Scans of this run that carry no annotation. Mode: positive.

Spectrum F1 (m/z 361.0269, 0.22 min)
218.983 ... 999 / 220.985 ... 353 / 203.053 ... 192 / 291.043 ... 188 / 231.001 ... 178 / 229.007 ... 176 / 190.987 ... 158 / 221.989 ... 155 / 219.986 ... 144 / 104.993 ... 130 / 191.986 ... 124 / 241.079 ... 121 / 230.005 ... 114 / 295.025 ... 111 / 247.014 ... 108

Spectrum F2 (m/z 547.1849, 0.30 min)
365.106 ... 999 / 366.109 ... 146 / 205.069 ... 131 / 367.112 ... 31 / 203.053 ... 24

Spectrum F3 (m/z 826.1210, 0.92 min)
622.028 ... 999 / 188.071 ... 265 / 205.097 ... 152 / 623.031 ... 142 / 203.053 ... 64 / 644.011 ... 32 / 206.102 ... 32 / 624.032 ... 28 / 189.074 ... 24

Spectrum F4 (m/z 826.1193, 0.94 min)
622.029 ... 999 / 188.071 ... 284 / 623.031 ... 151 / 205.097 ... 143 / 203.053 ... 62 / 205.072 ... 31 / 189.073 ... 27 / 206.100 ... 24

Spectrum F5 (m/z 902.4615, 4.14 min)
229.155 ... 999 / 185.165 ... 272 / 213.160 ... 251 / 902.463 ... 111 / 284.195 ... 104 / 230.156 ... 94 / 339.206 ... 70 / 832.078 ... 65 / 209.094 ... 63 / 214.158 ... 61 / 268.085 ... 58 / 183.154 ... 57 / 70.065 ... 53 / 207.064 ... 50 / 283.141 ... 50

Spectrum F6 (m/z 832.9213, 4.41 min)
832.924 ... 999 / 608.828 ... 759 / 609.325 ... 530 / 609.824 ... 205 / 449.205 ... 103 / 610.337 ... 69 / 572.828 ... 60 / 225.121 ... 53 / 573.327 ... 46 / 537.310 ... 41 / 217.139 ... 41 / 316.170 ... 34 / 450.216 ... 33 / 600.323 ... 31 / 752.408 ... 31 / 249.125 ... 30 / 469.271 ... 30 / 463.778 ... 30 / 824.923 ... 29 / 129.102 ... 29 / 120.079 ... 28 / 824.406 ... 26 / 428.242 ... 25 / 717.392 ... 25 / 213.150 ... 24

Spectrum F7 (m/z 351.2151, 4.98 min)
351.215 ... 999 / 269.108 ... 102 / 287.118 ... 45 / 133.103 ... 32 / 273.101 ... 31 / 349.166 ... 30

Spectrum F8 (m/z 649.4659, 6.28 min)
337.236 ... 999 / 335.219 ... 293 / 338.239 ... 165 / 336.226 ... 68 / 337.108 ... 66 / 355.235 ... 28

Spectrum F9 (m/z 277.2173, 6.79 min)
184.075 ... 999 / 104.106 ... 368 / 154.943 ... 362 / 131.001 ... 350 / 124.999 ... 332 / 198.969 ... 313 / 190.963 ... 300 / 216.980 ... 300 / 112.992 ... 296 / 172.955 ... 293 / 149.013 ... 223 / 228.979 ... 185 / 136.929 ... 174 / 180.959 ... 166 / 210.967 ... 138 / 189.057 ... 113 / 86.096 ... 110 / 107.085 ... 94 / 162.947 ... 93 / 105.072 ... 83 / 98.982 ... 83 / 118.923 ... 80 / 181.026 ... 69 / 166.061 ... 66 / 244.022 ... 63 / 93.079 ... 63 / 91.056 ... 62 / 246.981 ... 60

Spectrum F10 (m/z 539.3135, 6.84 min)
483.249 ... 999 / 104.108 ... 338 / 484.256 ... 220 / 337.273 ... 189 / 184.075 ... 167 / 146.981 ... 152 / 473.196 ... 105 / 86.098 ... 101 / 537.303 ... 87 / 502.328 ... 79 / 337.207 ... 59 / 539.310 ... 53 / 240.101 ... 37 / 474.202 ... 30 / 503.332 ... 27

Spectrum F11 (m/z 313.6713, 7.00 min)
184.072 ... 999 / 104.109 ... 752 / 149.062 ... 741 / 149.012 ... 475 / 131.002 ... 325 / 112.991 ... 299 / 180.959 ... 295 / 216.980 ... 292 / 190.963 ... 258 / 167.045 ... 257 / 228.977 ... 234 / 125.001 ... 227 / 167.022 ... 198 / 198.971 ... 185 / 86.096 ... 180 / 154.944 ... 161 / 210.969 ... 161 / 240.102 ... 135 / 172.951 ... 128 / 137.093 ... 123 / 139.031 ... 123 / 162.944 ... 123 / 246.993 ... 117 / 277.150 ... 115 / 105.038 ... 108 / 236.994 ... 100 / 192.959 ... 95

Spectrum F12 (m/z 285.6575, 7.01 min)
184.074 ... 999 / 104.107 ... 460 / 198.968 ... 376 / 201.055 ... 373 / 131.002 ... 302 / 154.945 ... 289 / 172.954 ... 283 / 112.991 ... 259 / 180.959 ... 246 / 216.980 ... 232 / 228.977 ... 181 / 86.098 ... 172 / 136.930 ... 138 / 190.964 ... 137 / 210.966 ... 131 / 162.948 ... 125 / 167.022 ... 124 / 143.044 ... 114 / 240.033 ... 111 / 149.012 ... 110 / 118.918 ... 107 / 135.046 ... 100 / 125.003 ... 93

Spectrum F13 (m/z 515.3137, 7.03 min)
459.248 ... 999 / 104.108 ... 457 / 313.275 ... 220 / 146.980 ... 162 / 460.253 ... 141 / 478.330 ... 112 / 515.314 ... 64 / 184.074 ... 56 / 86.096 ... 45 / 314.278 ... 45 / 485.774 ... 43 / 479.331 ... 40 / 513.321 ... 37 / 216.984 ... 34 / 415.224 ... 34 / 486.276 ... 29 / 240.100 ... 28 / 478.262 ... 26 / 124.998 ... 23 / 467.199 ... 22

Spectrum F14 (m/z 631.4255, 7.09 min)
335.191 ... 999 / 353.200 ... 796 / 336.193 ... 176 / 354.205 ... 163 / 317.180 ... 111 / 337.107 ... 67 / 355.207 ... 36 / 318.187 ... 30 / 337.196 ... 27 / 371.209 ... 24 / 595.397 ... 20

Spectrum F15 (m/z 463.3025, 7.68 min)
463.303 ... 999 / 140.068 ... 54

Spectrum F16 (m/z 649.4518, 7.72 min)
649.451 ... 999 / 337.107 ... 46 / 346.277 ... 38

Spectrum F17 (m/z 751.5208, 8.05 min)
751.517 ... 999 / 184.075 ... 39 / 337.200 ... 30 / 247.208 ... 26

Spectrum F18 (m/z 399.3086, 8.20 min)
399.309 ... 999 / 337.203 ... 400 / 175.017 ... 270 / 231.080 ... 211 / 163.020 ... 67 / 355.214 ... 67 / 319.195 ... 47

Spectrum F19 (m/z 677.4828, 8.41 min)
677.479 ... 999 / 576.505 ... 43

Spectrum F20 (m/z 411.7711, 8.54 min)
337.206 ... 999 / 339.223 ... 728 / 319.198 ... 440 / 184.072 ... 266 / 359.238 ... 249 / 163.020 ... 239 / 357.229 ... 239 / 338.207 ... 227

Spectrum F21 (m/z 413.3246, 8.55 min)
413.324 ... 999 / 337.207 ... 111 / 339.223 ... 52 / 163.016 ... 19 / 184.073 ... 17 / 357.227 ... 15

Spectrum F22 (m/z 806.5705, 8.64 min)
184.074 ... 999 / 146.983 ... 780 / 806.567 ... 768 / 623.502 ... 517 / 747.491 ... 395 / 748.502 ... 229 / 624.504 ... 206 / 601.511 ... 183 / 751.531 ... 123 / 749.498 ... 114 / 627.524 ... 109 / 602.518 ... 86 / 164.991 ... 74 / 621.481 ... 54 / 625.509 ... 49 / 603.531 ... 49

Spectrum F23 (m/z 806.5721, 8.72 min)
184.075 ... 999 / 806.565 ... 679 / 146.982 ... 543 / 623.504 ... 453 / 747.490 ... 428 / 748.497 ... 228 / 601.517 ... 216 / 624.504 ... 202 / 627.531 ... 98 / 602.524 ... 80 / 625.520 ... 74 / 751.522 ... 71 / 164.995 ... 66 / 86.097 ... 62 / 605.554 ... 61 / 603.527 ... 57 / 749.498 ... 56 / 185.079 ... 54 / 125.000 ... 50 / 263.235 ... 48

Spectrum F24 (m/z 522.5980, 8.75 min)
522.597 ... 999 / 184.077 ... 100 / 270.315 ... 46

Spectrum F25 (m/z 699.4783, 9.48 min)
699.474 ... 999 / 599.500 ... 233 / 601.507 ... 80 / 447.296 ... 68 / 600.507 ... 67 / 603.539 ... 58 / 263.238 ... 51 / 184.068 ... 45 / 602.509 ... 44 / 598.496 ... 39 / 576.509 ... 38

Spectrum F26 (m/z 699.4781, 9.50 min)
699.477 ... 999 / 599.504 ... 176 / 601.520 ... 129 / 600.505 ... 79 / 184.075 ... 75 / 447.291 ... 70 / 337.269 ... 64 / 117.092 ... 62 / 263.241 ... 50 / 603.526 ... 46 / 602.531 ... 44 / 696.464 ... 36 / 339.293 ... 34 / 149.137 ... 31 / 97.105 ... 29

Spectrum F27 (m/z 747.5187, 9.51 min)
575.503 ... 999 / 603.534 ... 669 / 184.074 ... 484 / 576.506 ... 473 / 604.538 ... 332 / 605.550 ... 175 / 577.510 ... 139 / 263.237 ... 127 / 337.275 ... 92 / 239.241 ... 77 / 95.087 ... 71 / 123.118 ... 61 / 313.273 ... 56 / 264.241 ... 44 / 308.289 ... 43 / 361.267 ... 39 / 137.134 ... 38 / 185.074 ... 35 / 606.547 ... 33 / 578.503 ... 31 / 121.102 ... 31 / 341.305 ... 29 / 319.268 ... 28 / 85.105 ... 27 / 745.593 ... 27 / 338.280 ... 24 / 306.284 ... 23 / 135.114 ... 23

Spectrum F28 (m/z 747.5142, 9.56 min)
575.503 ... 999 / 184.074 ... 705 / 603.534 ... 653 / 576.505 ... 343 / 604.537 ... 259 / 605.550 ... 139 / 263.238 ... 134 / 109.103 ... 84 / 577.510 ... 80 / 239.236 ... 78 / 337.273 ... 73 / 313.273 ... 67 / 123.117 ... 63 / 185.077 ... 56 / 306.282 ... 48 / 267.267 ... 46 / 95.088 ... 40 / 361.269 ... 30 / 606.564 ... 30 / 245.224 ... 28 / 665.596 ... 27 / 341.307 ... 27 / 81.071 ... 24 / 579.536 ... 24 / 137.132 ... 24 / 384.331 ... 24 / 607.558 ... 23 / 575.331 ... 22

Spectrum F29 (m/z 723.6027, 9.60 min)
723.601 ... 999 / 184.073 ... 146 / 601.516 ... 37 / 623.500 ... 34 / 600.508 ... 30 / 622.478 ... 28 / 721.468 ... 27 / 306.280 ... 25

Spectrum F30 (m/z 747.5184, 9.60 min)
575.504 ... 999 / 184.074 ... 901 / 603.535 ... 637 / 576.507 ... 494 / 604.538 ... 374 / 577.506 ... 160 / 605.546 ... 158 / 337.276 ... 99 / 313.274 ... 95 / 263.236 ... 79 / 384.326 ... 75 / 185.078 ... 71 / 239.237 ... 49 / 401.350 ... 43 / 361.275 ... 40 / 306.283 ... 39 / 123.117 ... 37 / 149.136 ... 35 / 606.552 ... 33 / 95.089 ... 32 / 341.309 ... 32 / 81.069 ... 31 / 267.267 ... 28 / 245.224 ... 27 / 137.133 ... 26 / 109.099 ... 23 / 264.241 ... 23 / 665.591 ... 22

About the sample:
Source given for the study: food metagenome
Mass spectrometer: maXis
Preparation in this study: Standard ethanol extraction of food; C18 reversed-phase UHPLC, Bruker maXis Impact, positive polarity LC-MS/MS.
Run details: food item: Wheat bread; material: food; method: C18 RP-UHPLC, positive polarity, maXis Impact; extract: ethanol
Title: GFOP - Food - Plate9 complex
Tags: Global FoodOmics, GFOP, food, complex, metabolome, microbiome
